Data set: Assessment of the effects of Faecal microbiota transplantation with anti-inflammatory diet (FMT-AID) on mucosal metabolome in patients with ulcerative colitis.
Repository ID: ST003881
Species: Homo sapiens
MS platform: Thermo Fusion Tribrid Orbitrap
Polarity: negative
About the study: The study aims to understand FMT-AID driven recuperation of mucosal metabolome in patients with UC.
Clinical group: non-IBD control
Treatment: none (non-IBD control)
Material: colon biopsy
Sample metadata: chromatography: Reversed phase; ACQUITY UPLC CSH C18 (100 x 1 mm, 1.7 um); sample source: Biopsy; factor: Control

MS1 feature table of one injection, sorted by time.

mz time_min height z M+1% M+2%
248.0622 0.70 3.1e5 - - -
144.0473 0.70 3.1e5 - - -
131.0135 0.70 2.9e5 - - -
287.0651 0.70 2.7e5 - - -
115.0035 0.70 2.7e5 - - -
329.1120 0.70 2.6e5 - - -
326.1094 0.70 2.5e5 - - -
147.0427 0.70 2.4e5 - - -
131.0825 0.70 2.3e5 - - -
113.0243 0.70 2.1e5 - - -
119.0348 0.70 1.9e5 - - -
149.0240 0.70 1.8e5 - - -
189.0190 0.70 1.8e5 - - -
143.0349 0.70 1.7e5 - - -
189.0517 0.70 1.6e5 - - -
101.0243 0.70 1.6e5 - - -
134.0343 0.70 1.6e5 - - -
129.0385 0.70 1.6e5 - - -
203.0821 0.70 1.4e5 - - -
188.0227 0.70 1.2e5 - - -
71.0137 0.70 1.2e5 - - -
114.0195 0.70 1.2e5 - - -
179.0147 0.70 1.2e5 - - -
173.5392 0.70 1.1e5 - - -
215.0328 0.73 1.0e7 1 6 32
140.9938 0.73 1.9e6 1 16 30
285.0189 0.73 1.3e6 - - -
140.9765 0.73 1.1e6 - - -
277.0331 0.73 1.0e6 - - -
253.9906 0.73 9.6e5 - - -
254.9870 0.73 9.6e5 - - -
139.9974 0.73 8.5e5 - - -
237.9888 0.73 7.9e5 - - -
166.9729 0.73 7.8e5 - - -
241.0293 0.73 7.6e5 - - -
174.0883 0.73 6.8e5 - - -
160.9354 0.73 6.1e5 - - -
280.0358 0.73 5.6e5 - - -
259.0397 0.73 4.2e5 - - -
297.9975 0.73 3.6e5 - - -
165.9765 0.73 3.3e5 - - -
318.0658 0.73 3.3e5 - - -
289.1155 0.73 3.2e5 - - -
298.9939 0.73 3.0e5 - - -
284.0226 0.73 3.0e5 - - -
210.9800 0.73 2.8e5 - - -
139.9801 0.73 2.7e5 - - -
243.0263 0.73 2.6e5 - - -
279.0388 0.73 2.4e5 - - -
272.0654 0.73 2.2e5 - - -
243.0388 0.73 2.1e5 - - -
239.0773 0.73 2.0e5 - - -
209.9836 0.73 1.9e5 - - -
217.0163 0.73 1.3e5 - - -
124.9815 0.73 1.2e5 - - -
159.9390 0.73 1.2e5 - - -
354.0727 0.73 1.1e5 - - -
91.0035 0.76 2.9e6 - - -
244.0229 0.76 1.3e6 - - -
221.9843 0.76 9.1e5 - - -
204.0546 0.76 5.5e5 - - -
229.0485 0.76 3.7e5 - - -
195.0510 0.76 3.5e5 - - -
165.0404 0.76 3.3e5 - - -
384.0372 0.76 3.0e5 - - -
245.0434 0.76 2.6e5 - - -
230.0072 0.76 2.4e5 - - -
447.0718 0.76 1.4e5 - - -
193.0355 0.76 1.2e5 - - -
231.0457 0.76 1.1e5 - - -
377.0858 0.79 3.1e6 1 13 30
439.0859 0.79 1.8e6 1 11 -
256.0595 0.79 1.1e6 1 8 32
130.0621 0.79 8.7e5 - - -
147.0298 0.79 8.1e5 1 5 -
267.0723 0.79 7.4e5 1 11 -
88.0402 0.79 5.6e5 - - -
387.1145 0.79 5.2e5 1 15 -
135.0298 0.79 5.2e5 - - -
129.0192 0.79 5.2e5 1 6 -
185.0222 0.79 4.4e5 - - -
166.0388 0.79 3.5e5 - - -
445.0533 0.79 3.3e5 - - -
203.0674 0.79 2.1e5 - - -
260.0889 0.79 1.8e5 - - -
341.1091 0.79 1.6e5 - - -
187.0193 0.79 1.4e5 - - -
364.9853 0.79 1.2e5 - - -
132.9462 0.81 1.7e6 - - -
160.8420 0.81 7.7e5 - - -
162.8391 0.81 7.1e5 - - -
199.0377 0.81 5.2e5 - - -
537.0631 0.81 2.6e5 - - -
318.0598 0.81 2.4e5 - - -
164.8361 0.81 2.2e5 - - -
220.9430 0.81 1.2e5 - - -
197.8081 0.84 1.1e7 1 2 47
195.8112 0.84 8.8e6 - - -
96.9695 0.84 8.6e6 - - -
308.0989 0.84 2.6e6 1 13 2
